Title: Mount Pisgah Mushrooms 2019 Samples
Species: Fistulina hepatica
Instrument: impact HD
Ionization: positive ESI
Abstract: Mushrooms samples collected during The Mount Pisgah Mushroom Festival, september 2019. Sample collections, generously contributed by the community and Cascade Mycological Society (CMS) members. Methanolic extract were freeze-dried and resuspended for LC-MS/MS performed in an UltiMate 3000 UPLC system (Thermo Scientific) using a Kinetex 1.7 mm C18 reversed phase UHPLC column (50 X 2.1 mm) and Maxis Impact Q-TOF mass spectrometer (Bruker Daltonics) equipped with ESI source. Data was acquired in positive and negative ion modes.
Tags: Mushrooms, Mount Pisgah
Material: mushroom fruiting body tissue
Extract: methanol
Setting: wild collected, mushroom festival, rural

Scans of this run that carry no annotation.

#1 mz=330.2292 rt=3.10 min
strong (>30%): 86.068 146.096 157.113
medium (5-30%): 185.110 217.139
weak (<5%): 87.071 147.099 158.116 199.113

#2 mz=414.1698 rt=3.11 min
strong (>30%): 137.001
medium (5-30%): 100.086 138.004 146.096 158.097

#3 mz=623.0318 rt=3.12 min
strong (>30%): 477.986 540.004 623.032
medium (5-30%): 331.945 393.965 413.970 455.982 475.991 541.007 558.015

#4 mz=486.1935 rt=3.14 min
strong (>30%): 152.997 202.127
medium (5-30%): 100.086 125.072 154.001
weak (<5%): 203.129

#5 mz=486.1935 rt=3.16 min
strong (>30%): 152.997 202.127
medium (5-30%): 100.085 125.072 154.001
weak (<5%): 133.078 203.129

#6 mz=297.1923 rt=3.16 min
strong (>30%): 295.176 297.192
medium (5-30%): 93.043 95.059 98.948 109.004 125.069 133.081 236.056 254.064

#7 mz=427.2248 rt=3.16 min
strong (>30%): 427.224
medium (5-30%): 180.069 295.176
weak (<5%): 127.015 129.079 181.072 277.166 296.180 425.207 425.277

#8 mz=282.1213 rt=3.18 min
strong (>30%): 100.085 137.001
medium (5-30%): 138.005 146.095 198.110

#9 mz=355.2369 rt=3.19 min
strong (>30%): 353.221 355.237
medium (5-30%): 70.035 183.130 335.209
weak (<5%): 86.067 125.073 167.015 243.156

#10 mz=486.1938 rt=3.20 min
strong (>30%): 137.001 202.126
medium (5-30%): 100.085 138.004 152.997

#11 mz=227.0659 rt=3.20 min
strong (>30%): 167.040 185.052
medium (5-30%): 140.027 168.042
weak (<5%): 91.027 109.075 186.052 195.036

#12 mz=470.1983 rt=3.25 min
strong (>30%): 137.001
medium (5-30%): 100.086 138.004 202.127

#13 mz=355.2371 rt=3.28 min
strong (>30%): 353.221 355.236
medium (5-30%): 86.068 125.073 146.096 185.146

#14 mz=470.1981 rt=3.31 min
strong (>30%): 137.001
medium (5-30%): 100.085 138.005 202.126 470.203
weak (<5%): 203.130 325.151 343.164

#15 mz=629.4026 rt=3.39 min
strong (>30%): 353.222 629.403
medium (5-30%): 354.225 355.231
weak (<5%): 295.176 297.192

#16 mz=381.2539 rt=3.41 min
strong (>30%): 379.237 381.254
medium (5-30%): 361.229
weak (<5%): 105.008 110.045 112.061 120.056 128.037 147.057 151.018

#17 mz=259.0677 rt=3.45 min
strong (>30%): 99.017 127.016
medium (5-30%): 81.005 85.001 97.002 109.003 141.036 197.054
weak (<5%): 103.028 168.069

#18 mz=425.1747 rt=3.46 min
strong (>30%): 99.017 127.015
medium (5-30%): 97.002 109.002 115.014 128.019 241.056 259.068 425.172
weak (<5%): 423.266

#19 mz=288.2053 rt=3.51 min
strong (>30%): 85.000
medium (5-30%): 144.080 229.129 288.205
weak (<5%): 86.004 127.088

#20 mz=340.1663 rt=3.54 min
strong (>30%): 100.085 137.001 146.095
medium (5-30%): 138.005 204.142
weak (<5%): 101.089 125.072 195.047

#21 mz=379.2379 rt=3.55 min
strong (>30%): 379.238
medium (5-30%): 377.222
weak (<5%): 120.058 125.074 128.034 335.212 359.211 360.215 361.230 377.186

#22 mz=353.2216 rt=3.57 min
strong (>30%): 351.205 353.221
weak (<5%): 100.085 125.071 137.001 151.018 333.194 335.210

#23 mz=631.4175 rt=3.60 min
strong (>30%): 629.402 631.416
weak (<5%): 362.150 628.390

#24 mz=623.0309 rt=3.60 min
strong (>30%): 477.985 540.005 623.031
medium (5-30%): 393.962 413.973 415.966 455.983 475.990 558.016 620.291

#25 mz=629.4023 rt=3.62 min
strong (>30%): 629.403
medium (5-30%): 627.383
weak (<5%): 159.023 611.392 626.375

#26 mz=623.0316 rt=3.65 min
strong (>30%): 477.985 540.004 623.031
medium (5-30%): 393.964 413.971 415.967 455.983 475.990 541.005 558.015

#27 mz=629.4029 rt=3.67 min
strong (>30%): 627.386 629.402
weak (<5%): 379.239 613.404 626.373

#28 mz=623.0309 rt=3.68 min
strong (>30%): 477.986 540.005 623.032
medium (5-30%): 393.964 413.970 415.966 455.983 475.990 541.005 558.013

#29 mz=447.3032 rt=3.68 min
strong (>30%): 445.287
medium (5-30%): 127.015 447.302
weak (<5%): 99.017 259.067

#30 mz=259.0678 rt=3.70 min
strong (>30%): 99.017 127.016
medium (5-30%): 69.004 81.005 97.001 105.042 109.003 121.040 177.035 205.034

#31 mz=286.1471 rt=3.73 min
strong (>30%): 286.147
medium (5-30%): 244.098
weak (<5%): 166.045 214.053 243.090 245.101 256.099 258.115 270.115 284.132

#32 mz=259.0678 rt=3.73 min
strong (>30%): 99.017 127.015
medium (5-30%): 79.025 81.004 85.001 91.026 97.003 109.004 137.001 184.093

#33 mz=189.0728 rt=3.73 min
strong (>30%): 91.027 115.029 128.038 130.042 147.021
medium (5-30%): 77.010 103.027 116.035 117.043 129.046

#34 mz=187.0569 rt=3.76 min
strong (>30%): 91.026 115.029 116.036
medium (5-30%): 128.038 129.046 141.048 144.035 155.039
weak (<5%): 117.045 145.042

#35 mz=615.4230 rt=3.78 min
strong (>30%): 615.423
medium (5-30%): 613.407
weak (<5%): 152.060 612.391

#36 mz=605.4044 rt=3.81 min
strong (>30%): 131.062 133.078 145.079 147.095 157.080 159.097 171.097 185.114 197.114 199.131

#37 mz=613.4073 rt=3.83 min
strong (>30%): 613.407
weak (<5%): 152.060 164.060 236.124

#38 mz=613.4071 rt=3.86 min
strong (>30%): 613.407
weak (<5%): 125.072 152.059 164.060 236.123 279.182 611.362 611.394

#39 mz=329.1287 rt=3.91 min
strong (>30%): 163.019
medium (5-30%): 117.008 135.021 145.007 164.022 205.069 219.085
weak (<5%): 89.011 167.087

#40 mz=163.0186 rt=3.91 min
strong (>30%): 89.011
medium (5-30%): 62.993 77.009 90.014 105.020 107.022 117.009 135.021
weak (<5%): 145.005 163.017

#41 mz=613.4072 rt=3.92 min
strong (>30%): 611.391 613.405

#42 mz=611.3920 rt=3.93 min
strong (>30%): 611.391
weak (<5%): 152.059 164.061 189.070 191.086 236.124 248.124

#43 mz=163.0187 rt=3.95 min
strong (>30%): 89.011 117.009 135.022
medium (5-30%): 77.009 82.038 90.013 95.022 107.023 114.012 115.029

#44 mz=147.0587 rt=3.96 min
strong (>30%): 77.009 91.026 115.029
medium (5-30%): 65.008 89.011 92.030 95.022 105.017 116.034 119.024

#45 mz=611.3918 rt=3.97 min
strong (>30%): 611.392
weak (<5%): 115.029 152.059 164.061 191.087 337.223 609.374

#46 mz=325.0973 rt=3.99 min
strong (>30%): 91.027 115.029 189.052 190.059 191.067 197.042 215.069 219.064 233.081 261.078

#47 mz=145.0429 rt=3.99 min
strong (>30%): 91.026 115.029
medium (5-30%): 65.009 77.009 89.010 102.019 105.019 116.035 128.028
weak (<5%): 95.023

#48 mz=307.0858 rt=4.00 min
strong (>30%): 189.051 202.061 215.069 243.066 261.077
medium (5-30%): 190.059 203.067 216.075 218.057 247.060

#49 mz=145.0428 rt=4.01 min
strong (>30%): 91.026 115.029
medium (5-30%): 65.007 89.011 116.035
weak (<5%): 77.009 92.029 102.019 117.044

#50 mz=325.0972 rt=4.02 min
strong (>30%): 91.027 115.029 190.059 191.067 215.069 261.076
medium (5-30%): 197.042 205.084 219.065 233.081

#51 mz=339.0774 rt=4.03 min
strong (>30%): 91.027 115.030 247.061 273.016 337.227
medium (5-30%): 125.072 159.022 191.068 255.004 275.059

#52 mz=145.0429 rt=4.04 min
strong (>30%): 91.027 115.029
medium (5-30%): 65.008 77.010 89.011 92.031 116.033 128.025
weak (<5%): 102.021 105.020

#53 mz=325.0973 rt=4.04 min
strong (>30%): 189.052 190.059 191.067 205.084 215.069 218.056 219.064 233.081 235.060 261.078

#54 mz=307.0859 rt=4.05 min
strong (>30%): 190.060 202.061 215.069 243.066 261.077
medium (5-30%): 189.052 191.067 216.075 218.055 233.080

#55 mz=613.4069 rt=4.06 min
strong (>30%): 610.380 611.391 613.407

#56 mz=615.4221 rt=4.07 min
strong (>30%): 613.406 615.421
medium (5-30%): 612.396

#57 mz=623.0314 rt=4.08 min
strong (>30%): 540.004 623.031
medium (5-30%): 393.964 413.970 415.964 455.983 475.989 477.986 558.015 605.342

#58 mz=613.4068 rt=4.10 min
strong (>30%): 613.407
medium (5-30%): 610.378 611.390

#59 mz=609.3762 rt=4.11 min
strong (>30%): 609.376
weak (<5%): 81.041 107.059 125.072 147.024 152.061 295.175 337.167 595.397 607.364

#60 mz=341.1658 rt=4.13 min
strong (>30%): 240.218
medium (5-30%): 165.049 178.059 211.060 225.076 239.056 253.072 271.084 285.027 309.139

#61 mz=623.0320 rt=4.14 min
strong (>30%): 147.022 540.004 623.032
medium (5-30%): 393.963 413.971 415.966 455.983 475.989 477.985 558.015

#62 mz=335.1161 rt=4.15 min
strong (>30%): 147.022 165.051 178.060 189.052 190.062 191.067 202.060 203.068 219.064 335.118

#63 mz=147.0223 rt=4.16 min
strong (>30%): 91.027
medium (5-30%): 65.007 77.008 79.026 92.030 103.026 115.029 119.026 128.027 145.055

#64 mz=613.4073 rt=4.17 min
strong (>30%): 613.407
medium (5-30%): 611.390
weak (<5%): 147.022 595.398 610.377

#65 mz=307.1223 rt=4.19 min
strong (>30%): 91.027 115.029 165.050 178.059 191.067 202.061 203.067 215.069 216.076 217.084

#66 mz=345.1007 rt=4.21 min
strong (>30%): 91.027 115.029 116.035 201.036 202.060 215.068 345.099
medium (5-30%): 179.066 189.052 203.068

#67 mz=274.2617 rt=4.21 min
strong (>30%): 274.262
medium (5-30%): 88.048 106.061 256.250
weak (<5%): 70.035 102.065 202.062 203.068 215.070 230.234

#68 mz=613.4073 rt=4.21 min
strong (>30%): 613.407
medium (5-30%): 611.392
weak (<5%): 115.029 145.043 427.276 595.398 596.402

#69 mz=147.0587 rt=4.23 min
strong (>30%): 77.009 91.026 115.029
medium (5-30%): 65.007 92.029 95.023 105.014 116.034 119.025 128.028

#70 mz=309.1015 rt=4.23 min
strong (>30%): 181.046 191.067 202.061 203.067 207.064 219.064 220.071 221.079
medium (5-30%): 178.059 245.082

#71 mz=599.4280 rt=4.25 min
strong (>30%): 597.412 599.426

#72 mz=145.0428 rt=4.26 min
strong (>30%): 91.026 115.029
medium (5-30%): 65.008 89.011 92.030 116.034
weak (<5%): 102.020 128.026

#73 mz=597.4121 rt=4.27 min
strong (>30%): 597.411
weak (<5%): 115.028 125.072 133.077 147.021 159.095 164.059 248.123 595.362

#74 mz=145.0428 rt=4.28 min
strong (>30%): 91.027 115.029
medium (5-30%): 65.007 77.008 89.010 95.022 102.019 116.033 128.028 145.044

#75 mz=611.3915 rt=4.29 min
strong (>30%): 611.391
weak (<5%): 425.260 593.380 594.384 609.378

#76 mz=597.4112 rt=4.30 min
strong (>30%): 597.412
weak (<5%): 152.059 164.060 248.124 581.412 595.362

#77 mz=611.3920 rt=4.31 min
strong (>30%): 611.392
weak (<5%): 152.059 425.261 593.379 609.375

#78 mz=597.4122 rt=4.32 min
strong (>30%): 597.412
weak (<5%): 164.062 248.125 595.392

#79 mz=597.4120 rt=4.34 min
strong (>30%): 597.412
weak (<5%): 152.059 164.060 595.394

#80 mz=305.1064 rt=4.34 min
strong (>30%): 165.050 178.059 179.066 189.052 190.059 191.067 202.060 203.068 215.069 216.076

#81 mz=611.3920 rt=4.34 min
strong (>30%): 611.392
medium (5-30%): 609.376
weak (<5%): 147.024 152.057 273.088 427.272 481.296 593.382 594.381 595.398

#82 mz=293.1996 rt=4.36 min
strong (>30%): 107.023 163.091
medium (5-30%): 79.025 91.027 93.042 105.044 131.063 133.078 145.079 159.097

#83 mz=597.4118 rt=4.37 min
strong (>30%): 597.412
weak (<5%): 103.027 152.059 159.023 423.281 595.394

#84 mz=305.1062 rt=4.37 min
strong (>30%): 165.050 178.059 189.052 190.059 202.060 203.067 215.069 227.070 228.078 229.085

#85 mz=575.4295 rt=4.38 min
strong (>30%): 85.037 95.059 107.061 125.073 131.063 133.078 135.094 147.094 159.096 161.112

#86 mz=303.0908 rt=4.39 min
strong (>30%): 165.050 178.059 189.052 190.058 202.061 203.068 215.069 227.070 228.078 229.085

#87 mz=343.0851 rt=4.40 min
strong (>30%): 115.030 165.051 178.058 189.051 190.057 202.060 203.067 215.068 228.075 231.065

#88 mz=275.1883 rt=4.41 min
strong (>30%): 189.052 202.061 203.067 204.075 215.069 227.069
medium (5-30%): 216.075 226.063 228.077 231.065

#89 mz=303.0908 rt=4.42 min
strong (>30%): 165.050 189.052 202.061 203.068 215.069 226.063 227.070 228.077 229.085
medium (5-30%): 178.059

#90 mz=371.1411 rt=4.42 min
strong (>30%): 163.019
medium (5-30%): 128.038 135.021 145.007 165.049 191.067 202.061 211.059 217.085 219.065

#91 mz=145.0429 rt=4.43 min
strong (>30%): 91.027 115.030
medium (5-30%): 77.010 89.008 92.030 102.021 105.008 116.034 117.042 128.027

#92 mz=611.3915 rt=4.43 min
strong (>30%): 609.377 611.391
weak (<5%): 317.163 591.364 593.385 595.400 609.309

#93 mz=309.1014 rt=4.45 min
strong (>30%): 190.059 202.060 215.069 216.075 243.066 261.077
medium (5-30%): 163.019 189.052 191.067 218.056

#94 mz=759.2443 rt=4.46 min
strong (>30%): 389.093 390.096 391.106
medium (5-30%): 392.110

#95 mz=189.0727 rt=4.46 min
strong (>30%): 91.026 115.029 116.036
medium (5-30%): 128.038 129.045 141.047 144.034 145.042 147.022 155.040

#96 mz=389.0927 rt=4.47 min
strong (>30%): 163.019 389.092
medium (5-30%): 91.027 115.030 128.038 135.021 145.007 164.022 202.061 215.069

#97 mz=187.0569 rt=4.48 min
strong (>30%): 91.027 115.029 116.036
medium (5-30%): 117.044 128.039 129.045 141.048 144.036 155.039 159.059

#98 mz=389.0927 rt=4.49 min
strong (>30%): 128.039 147.023 152.041 153.049 163.019 165.050 389.092
medium (5-30%): 115.030 129.044 215.069

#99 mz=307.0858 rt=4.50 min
strong (>30%): 202.060 215.069 216.075 243.066 261.077
medium (5-30%): 190.059 191.067 203.068 218.056 247.061

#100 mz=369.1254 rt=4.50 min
strong (>30%): 91.027 115.029 116.036 128.038 129.045 145.042 147.022 163.019 202.060 215.069
